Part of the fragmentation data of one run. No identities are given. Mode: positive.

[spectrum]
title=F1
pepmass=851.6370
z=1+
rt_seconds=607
ProductMz & Abund [%] \\
86.0977 & 1 \\
104.1089 & 3 \\
162.9531 & 2 \\
184.0754 & 1 \\
262.0485 & 4 \\
476.5626 & 4 \\
486.5596 & 2 \\
514.5184 & 1 \\
638.4047 & 3 \\
692.3769 & 1 \\
716.3170 & 1 \\
726.7429 & 2 \\
781.5692 & 1 \\
792.5670 & 13 \\
793.5781 & 5 \\
817.3909 & 2 \\
851.6414 & 100 \\

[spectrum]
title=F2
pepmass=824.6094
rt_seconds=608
ProductMz & Abund [%] \\
71.0703 & 1 \\
162.9557 & 7 \\
184.0735 & 22 \\
185.0768 & 1 \\
206.0563 & 8 \\
256.0784 & 2 \\
288.0480 & 2 \\
357.7988 & 3 \\
444.6929 & 2 \\
468.5739 & 1 \\
486.5462 & 1 \\
494.4599 & 2 \\
558.4974 & 3 \\
560.4800 & 1 \\
641.5483 & 1 \\
764.5189 & 3 \\
765.5320 & 12 \\
766.5499 & 11 \\
766.9471 & 1 \\
768.1324 & 2 \\
806.6358 & 2 \\
807.6618 & 3 \\
824.6096 & 100 \\

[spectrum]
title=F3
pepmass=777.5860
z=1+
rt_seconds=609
ProductMz & Abund [%] \\
59.0589 & 10 \\
131.0695 & 16 \\
184.0719 & 100 \\
185.0749 & 13 \\
186.0770 & 12 \\
294.8369 & 12 \\
296.8319 & 10 \\
345.8326 & 20 \\
349.8345 & 18 \\
353.2433 & 5 \\
400.8264 & 12 \\
402.8327 & 10 \\
407.7830 & 10 \\
483.3794 & 9 \\
592.3585 & 12 \\
636.5324 & 8 \\
661.4714 & 6 \\
718.5047 & 8 \\
777.5892 & 18 \\

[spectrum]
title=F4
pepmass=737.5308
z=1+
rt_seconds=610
ProductMz & Abund [%] \\
74.0964 & 100 \\
75.1013 & 60 \\
112.8918 & 29 \\
161.1342 & 8 \\
307.9766 & 9 \\
360.9791 & 61 \\
535.2805 & 24 \\

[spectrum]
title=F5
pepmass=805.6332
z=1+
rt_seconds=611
ProductMz & Abund [%] \\
115.0537 & 5 \\
184.0723 & 100 \\
186.0769 & 5 \\
219.1196 & 6 \\
484.5453 & 5 \\
668.4251 & 21 \\
725.4427 & 11 \\
748.5041 & 4 \\

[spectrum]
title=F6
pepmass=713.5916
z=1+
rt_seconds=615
ProductMz & Abund [%] \\
112.8930 & 53 \\
174.8898 & 63 \\
184.0740 & 98 \\
239.1382 & 68 \\
340.6789 & 39 \\
383.2310 & 7 \\
530.4339 & 23 \\
537.4788 & 25 \\
544.3860 & 7 \\
562.3109 & 48 \\
654.4225 & 100 \\
655.1373 & 8 \\
655.1868 & 22 \\
655.3677 & 9 \\
655.4278 & 8 \\
701.7975 & 5 \\
713.5972 & 89 \\

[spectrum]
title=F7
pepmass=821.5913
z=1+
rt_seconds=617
ProductMz & Abund [%] \\
112.8918 & 7 \\
114.8899 & 17 \\
184.0724 & 48 \\
338.6836 & 4 \\
391.6862 & 4 \\
442.6895 & 9 \\
444.6984 & 10 \\
446.6926 & 30 \\
448.6721 & 30 \\
490.5486 & 24 \\
499.6754 & 22 \\
501.6937 & 10 \\
530.3315 & 16 \\
552.7833 & 5 \\
636.4020 & 13 \\
638.5249 & 8 \\
686.4427 & 9 \\
686.7462 & 18 \\
761.0414 & 8 \\
762.5181 & 20 \\
763.4841 & 7 \\
803.5617 & 18 \\
805.1838 & 4 \\
821.5864 & 100 \\

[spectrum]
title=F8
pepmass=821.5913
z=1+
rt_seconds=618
ProductMz & Abund [%] \\
112.8968 & 21 \\
157.1334 & 4 \\
158.8467 & 9 \\
336.6824 & 5 \\
442.6908 & 8 \\
446.6886 & 68 \\
450.6716 & 7 \\
499.7031 & 6 \\
704.3614 & 9 \\
716.6644 & 7 \\
741.5301 & 16 \\
744.5280 & 6 \\
762.4593 & 8 \\
762.5286 & 20 \\
763.3630 & 6 \\
821.5939 & 100 \\

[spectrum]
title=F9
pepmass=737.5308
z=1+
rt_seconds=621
ProductMz & Abund [%] \\
59.0595 & 38 \\
112.8931 & 100 \\
139.1112 & 57 \\
173.8553 & 25 \\
184.0703 & 28 \\
228.1904 & 67 \\
355.0713 & 16 \\
475.2645 & 38 \\
526.8438 & 72 \\
548.3310 & 44 \\
555.4309 & 47 \\
678.4131 & 45 \\
678.4761 & 18 \\

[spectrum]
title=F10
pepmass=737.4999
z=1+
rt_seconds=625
ProductMz & Abund [%] \\
59.0586 & 12 \\
74.0958 & 100 \\
75.0997 & 41 \\
162.9536 & 6 \\
184.0743 & 21 \\
185.0676 & 19 \\
459.3929 & 6 \\
478.2491 & 28 \\
737.4956 & 65 \\

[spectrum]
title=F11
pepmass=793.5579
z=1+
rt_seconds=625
ProductMz & Abund [%] \\
57.0708 & 30 \\
131.1615 & 32 \\
162.9514 & 4 \\
184.0711 & 47 \\
185.0727 & 72 \\
484.5503 & 47 \\
560.4678 & 8 \\
562.4689 & 55 \\
562.5396 & 5 \\
610.4934 & 16 \\
610.5272 & 8 \\
634.4120 & 3 \\
728.5269 & 24 \\
731.6183 & 17 \\
734.4945 & 32 \\
735.5615 & 7 \\
793.5620 & 100 \\

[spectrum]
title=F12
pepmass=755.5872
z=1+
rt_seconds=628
ProductMz & Abund [%] \\
86.0951 & 6 \\
104.1087 & 5 \\
162.9513 & 5 \\
184.0731 & 100 \\
696.4727 & 20 \\
697.4779 & 14 \\
737.5845 & 6 \\

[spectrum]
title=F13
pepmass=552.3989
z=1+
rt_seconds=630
ProductMz & Abund [%] \\
45.0452 & 34 \\
76.0735 & 25 \\
104.1038 & 35 \\
124.9940 & 10 \\
157.1377 & 13 \\
184.0729 & 100 \\
185.0809 & 14 \\
488.3762 & 14 \\
494.3241 & 41 \\
495.3042 & 4 \\
518.3226 & 6 \\
534.3817 & 13 \\
552.4014 & 48 \\

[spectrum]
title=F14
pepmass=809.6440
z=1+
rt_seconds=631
ProductMz & Abund [%] \\
184.0733 & 100 \\
262.0304 & 7 \\
414.9402 & 8 \\
509.2223 & 9 \\
578.2460 & 8 \\
682.4390 & 7 \\
706.4293 & 4 \\
725.5399 & 9 \\
741.5248 & 14 \\
751.3998 & 12 \\
809.6422 & 40 \\

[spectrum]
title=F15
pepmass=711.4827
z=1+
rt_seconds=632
ProductMz & Abund [%] \\
86.0977 & 25 \\
114.8922 & 10 \\
162.9548 & 53 \\
162.9876 & 4 \\
338.6889 & 13 \\
338.9073 & 19 \\
340.6694 & 14 \\
341.2087 & 6 \\
457.1872 & 9 \\
464.7176 & 7 \\
488.5528 & 21 \\
502.2343 & 51 \\
505.2499 & 18 \\
528.4203 & 35 \\
554.1930 & 20 \\
554.2201 & 8 \\
560.2994 & 38 \\
561.2950 & 71 \\
562.3253 & 92 \\
562.4900 & 16 \\
567.0437 & 9 \\
652.4113 & 45 \\
652.4555 & 53 \\
653.3994 & 50 \\
711.4724 & 100 \\

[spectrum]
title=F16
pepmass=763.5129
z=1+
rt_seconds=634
ProductMz & Abund [%] \\
100.1124 & 100 \\
184.0751 & 71 \\
185.0768 & 22 \\
187.0849 & 36 \\
486.5439 & 12 \\
538.4733 & 31 \\
540.5891 & 50 \\
560.0026 & 24 \\
579.5284 & 22 \\
580.4420 & 54 \\
663.4501 & 16 \\
665.1335 & 48 \\
704.5704 & 40 \\
705.5071 & 39 \\
705.5811 & 37 \\
727.6144 & 43 \\
729.4352 & 20 \\
763.5219 & 71 \\

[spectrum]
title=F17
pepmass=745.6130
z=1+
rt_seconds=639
ProductMz & Abund [%] \\
121.0468 & 5 \\
164.9511 & 4 \\
184.0723 & 100 \\
502.6093 & 5 \\
686.4639 & 21 \\
745.6160 & 17 \\

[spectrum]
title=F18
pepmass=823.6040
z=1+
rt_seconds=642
ProductMz & Abund [%] \\
86.0967 & 17 \\
680.4418 & 9 \\
681.4418 & 5 \\
739.5129 & 100 \\
739.5865 & 5 \\
740.5149 & 34 \\
764.5342 & 6 \\
765.5327 & 4 \\
823.6081 & 35 \\

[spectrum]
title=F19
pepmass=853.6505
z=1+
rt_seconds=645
ProductMz & Abund [%] \\
86.0959 & 12 \\
104.1090 & 8 \\
441.7062 & 6 \\
536.2859 & 6 \\
558.2996 & 6 \\
670.5831 & 6 \\
709.4933 & 4 \\
710.4789 & 12 \\
767.5598 & 3 \\
769.5563 & 84 \\
770.5670 & 31 \\
794.5750 & 4 \\
853.6526 & 100 \\

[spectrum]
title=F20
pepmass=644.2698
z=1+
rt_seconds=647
ProductMz & Abund [%] \\
89.0595 & 4 \\
104.1064 & 24 \\
336.6913 & 5 \\
501.2362 & 22 \\
558.2999 & 5 \\
560.3092 & 100 \\
561.3118 & 10 \\

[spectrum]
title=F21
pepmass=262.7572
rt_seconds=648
ProductMz & Abund [%] \\
112.8956 & 100 \\
112.9255 & 4 \\
114.8937 & 33 \\
172.1123 & 5 \\

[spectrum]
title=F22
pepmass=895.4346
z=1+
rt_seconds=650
ProductMz & Abund [%] \\
292.8468 & 38 \\
458.7774 & 7 \\
486.6503 & 8 \\
502.6135 & 9 \\
558.2919 & 27 \\
559.2861 & 8 \\
560.4790 & 8 \\
570.5203 & 17 \\
578.5374 & 8 \\
580.5549 & 9 \\
654.1439 & 13 \\
683.4512 & 18 \\
727.5168 & 100 \\
728.1987 & 10 \\
728.6514 & 10 \\
730.5071 & 23 \\
740.6276 & 11 \\
741.2217 & 9 \\
741.5198 & 9 \\
741.7490 & 5 \\
742.5268 & 28 \\
743.5375 & 36 \\
744.5253 & 11 \\
811.5898 & 44 \\
812.6058 & 18 \\
815.8680 & 19 \\
852.9822 & 6 \\
895.4286 & 12 \\

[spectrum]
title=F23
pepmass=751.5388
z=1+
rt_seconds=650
ProductMz & Abund [%] \\
104.1069 & 35 \\
379.0403 & 5 \\
508.5997 & 9 \\
518.3035 & 13 \\
582.2864 & 75 \\
583.3015 & 66 \\
584.3161 & 100 \\
585.6950 & 8 \\
692.4420 & 24 \\
734.4110 & 10 \\

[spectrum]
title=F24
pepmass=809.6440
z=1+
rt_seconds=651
ProductMz & Abund [%] \\
40.9615 & 26 \\
71.0728 & 25 \\
124.9977 & 43 \\
184.0758 & 19 \\
272.7816 & 12 \\
301.1242 & 10 \\
494.5735 & 5 \\
499.2123 & 6 \\
502.5999 & 9 \\
558.2936 & 67 \\
558.4547 & 6 \\
558.4969 & 10 \\
560.8522 & 6 \\
567.7145 & 8 \\
568.6689 & 5 \\
637.6606 & 7 \\
725.4957 & 27 \\
725.5549 & 43 \\
726.5629 & 19 \\
741.5275 & 100 \\
742.2722 & 6 \\
742.5360 & 10 \\
742.7643 & 8 \\
743.9782 & 7 \\
750.5117 & 17 \\
791.2809 & 7 \\
791.4671 & 19 \\
809.6444 & 19 \\

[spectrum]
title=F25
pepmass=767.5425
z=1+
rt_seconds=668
ProductMz & Abund [%] \\
184.0707 & 17 \\
184.1230 & 1 \\
206.8864 & 13 \\
235.7648 & 7 \\
253.7179 & 2 \\
282.8153 & 18 \\
290.8402 & 1 \\
348.7142 & 7 \\
351.7104 & 6 \\
430.7711 & 3 \\
431.6884 & 17 \\
431.7467 & 2 \\
432.0606 & 2 \\
432.6745 & 12 \\
441.7100 & 8 \\
448.7334 & 1 \\
498.8550 & 3 \\
516.7135 & 5 \\
528.5037 & 4 \\
531.2729 & 2 \\
535.3132 & 8 \\
683.4475 & 2 \\
708.4737 & 2 \\
767.5429 & 100 \\

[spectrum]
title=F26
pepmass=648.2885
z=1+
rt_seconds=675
ProductMz & Abund [%] \\
86.0981 & 13 \\
99.0423 & 8 \\
104.1062 & 12 \\
153.0287 & 11 \\
184.0730 & 36 \\
282.2775 & 9 \\
296.1105 & 11 \\
491.1268 & 16 \\
503.2529 & 22 \\
505.2589 & 12 \\
562.3251 & 100 \\
563.3334 & 12 \\
564.3297 & 91 \\

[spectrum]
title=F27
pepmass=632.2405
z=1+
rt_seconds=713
ProductMz & Abund [%] \\
104.1069 & 100 \\
489.2260 & 8 \\
499.2255 & 14 \\
548.3083 & 18 \\
549.3416 & 10 \\
558.2925 & 72 \\
558.6902 & 4 \\
559.2977 & 28 \\
573.3571 & 8 \\

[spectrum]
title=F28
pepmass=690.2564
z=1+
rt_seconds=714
ProductMz & Abund [%] \\
104.1064 & 56 \\
112.8922 & 7 \\
184.0715 & 15 \\
280.8174 & 10 \\
348.7090 & 7 \\
547.2176 & 4 \\
548.2144 & 5 \\
562.3125 & 5 \\
606.2944 & 100 \\
606.3893 & 4 \\
607.2962 & 24 \\

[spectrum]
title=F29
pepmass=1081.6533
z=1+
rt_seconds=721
ProductMz & Abund [%] \\
104.1051 & 2 \\
122.9243 & 4 \\
336.6887 & 1 \\
501.1654 & 1 \\
501.2270 & 1 \\
523.2211 & 2 \\
534.2941 & 2 \\
558.2935 & 21 \\
559.2861 & 4 \\
560.3145 & 13 \\
561.3044 & 5 \\
561.4347 & 1 \\
562.3256 & 19 \\
562.8615 & 2 \\
563.3293 & 1 \\
564.3445 & 2 \\
582.2923 & 5 \\
583.3079 & 1 \\
584.3161 & 2 \\
586.4869 & 1 \\
599.4318 & 2 \\
625.4558 & 1 \\
746.4694 & 1 \\
906.7896 & 1 \\
931.9713 & 2 \\
1004.0811 & 2 \\
1056.6676 & 1 \\
1057.6528 & 2 \\
1058.6461 & 1 \\
1077.6169 & 2 \\
1081.6521 & 100 \\

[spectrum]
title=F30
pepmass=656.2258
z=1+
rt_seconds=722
ProductMz & Abund [%] \\
104.1071 & 43 \\
523.2170 & 17 \\
524.2289 & 5 \\
580.2642 & 4 \\
582.2930 & 100 \\
583.2967 & 17 \\

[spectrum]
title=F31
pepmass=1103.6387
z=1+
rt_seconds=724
ProductMz & Abund [%] \\
104.1079 & 26 \\
501.2226 & 4 \\
523.2233 & 1 \\
534.2866 & 8 \\
534.8774 & 1 \\
535.9717 & 1 \\
558.2900 & 5 \\
560.3098 & 19 \\
561.2990 & 2 \\
580.2795 & 2 \\
582.2989 & 30 \\
583.2975 & 2 \\
583.4323 & 1 \\
584.3110 & 11 \\
584.8055 & 2 \\
585.3120 & 2 \\
607.3036 & 4 \\
608.3121 & 4 \\
648.3900 & 3 \\
1029.8901 & 2 \\
1053.5171 & 1 \\
1103.6417 & 100 \\

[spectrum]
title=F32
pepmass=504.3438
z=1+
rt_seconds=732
ProductMz & Abund [%] \\
40.9621 & 19 \\
43.0170 & 4 \\
44.0477 & 14 \\
131.0695 & 2 \\
133.0847 & 12 \\
147.1147 & 7 \\
254.2078 & 6 \\
344.2929 & 6 \\
362.2736 & 6 \\
363.2863 & 6 \\
365.1659 & 18 \\
445.1990 & 12 \\
495.7996 & 2 \\
504.3393 & 100 \\

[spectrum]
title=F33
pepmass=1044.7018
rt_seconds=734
ProductMz & Abund [%] \\
184.0736 & 19 \\
401.9470 & 4 \\
440.1821 & 2 \\
501.2289 & 11 \\
502.3172 & 1 \\
520.3389 & 2 \\
521.3403 & 2 \\
522.3521 & 21 \\
522.4132 & 2 \\
523.3506 & 10 \\
524.3602 & 3 \\
525.3568 & 5 \\
536.0389 & 5 \\
548.2961 & 2 \\
560.3046 & 2 \\
561.3112 & 2 \\
562.3233 & 9 \\
563.3108 & 8 \\
568.6266 & 2 \\
625.3961 & 4 \\
627.4703 & 5 \\
628.4584 & 5 \\
635.3231 & 3 \\
651.4721 & 8 \\
1009.4470 & 1 \\
1044.7069 & 100 \\

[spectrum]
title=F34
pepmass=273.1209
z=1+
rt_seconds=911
ProductMz & Abund [%] \\
96.9659 & 16 \\
112.0509 & 26 \\
112.8659 & 5 \\
144.1029 & 22 \\
154.9666 & 6 \\
156.0412 & 100 \\
231.1367 & 14 \\

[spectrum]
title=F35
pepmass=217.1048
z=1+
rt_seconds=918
ProductMz & Abund [%] \\
69.0705 & 10 \\
80.9476 & 100 \\
145.0712 & 10 \\
217.1012 & 12 \\

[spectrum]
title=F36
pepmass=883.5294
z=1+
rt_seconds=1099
ProductMz & Abund [%] \\
43.0192 & 69 \\
105.0666 & 47 \\
283.0196 & 96 \\
344.2608 & 7 \\
431.1709 & 100 \\
470.1224 & 9 \\
565.9236 & 26 \\
601.5055 & 17 \\
605.5406 & 48 \\
606.5294 & 4 \\
611.9115 & 25 \\
613.5464 & 19 \\
623.4937 & 82 \\
624.5026 & 35 \\
744.1119 & 11 \\
770.8384 & 24 \\
792.2206 & 6 \\
839.4266 & 15 \\
883.5219 & 90 \\

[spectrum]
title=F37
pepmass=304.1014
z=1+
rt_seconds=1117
ProductMz & Abund [%] \\
45.0445 & 9 \\
85.0298 & 13 \\
115.0702 & 7 \\
125.0571 & 9 \\
172.0586 & 100 \\
179.1035 & 8 \\
181.0488 & 5 \\
304.1014 & 5 \\

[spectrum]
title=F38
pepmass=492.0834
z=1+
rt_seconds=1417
ProductMz & Abund [%] \\
45.0338 & 7 \\
116.0728 & 18 \\
160.0341 & 85 \\
161.0368 & 20 \\
162.0510 & 10 \\
174.0525 & 4 \\
180.9995 & 9 \\
184.0767 & 16 \\
296.0046 & 4 \\
297.0789 & 21 \\
355.0376 & 10 \\
356.0390 & 7 \\
427.2487 & 6 \\
434.0343 & 6 \\
434.1255 & 100 \\
435.1279 & 10 \\

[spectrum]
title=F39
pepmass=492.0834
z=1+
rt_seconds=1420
ProductMz & Abund [%] \\
116.0714 & 6 \\
156.1358 & 10 \\
160.0348 & 100 \\
161.0374 & 8 \\
297.0792 & 55 \\
298.0807 & 11 \\
306.0843 & 10 \\
316.1092 & 4 \\
355.0391 & 16 \\
356.0692 & 5 \\
366.0101 & 6 \\
412.9597 & 6 \\
419.2372 & 5 \\
428.2647 & 8 \\
433.1769 & 7 \\
434.0735 & 5 \\
434.1250 & 48 \\
474.4536 & 4 \\

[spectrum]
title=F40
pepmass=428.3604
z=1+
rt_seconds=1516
ProductMz & Abund [%] \\
59.0603 & 43 \\
167.0614 & 5 \\
209.0752 & 5 \\
226.0435 & 100 \\
229.1845 & 6 \\
248.0279 & 9 \\
253.1390 & 6 \\
313.2103 & 9 \\
341.1651 & 10 \\
341.7997 & 5 \\
411.1659 & 8 \\

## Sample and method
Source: Homo sapiens
Instrument: 6545 Q-TOF LC/MS
Dose: 10 uL injection
Dataset: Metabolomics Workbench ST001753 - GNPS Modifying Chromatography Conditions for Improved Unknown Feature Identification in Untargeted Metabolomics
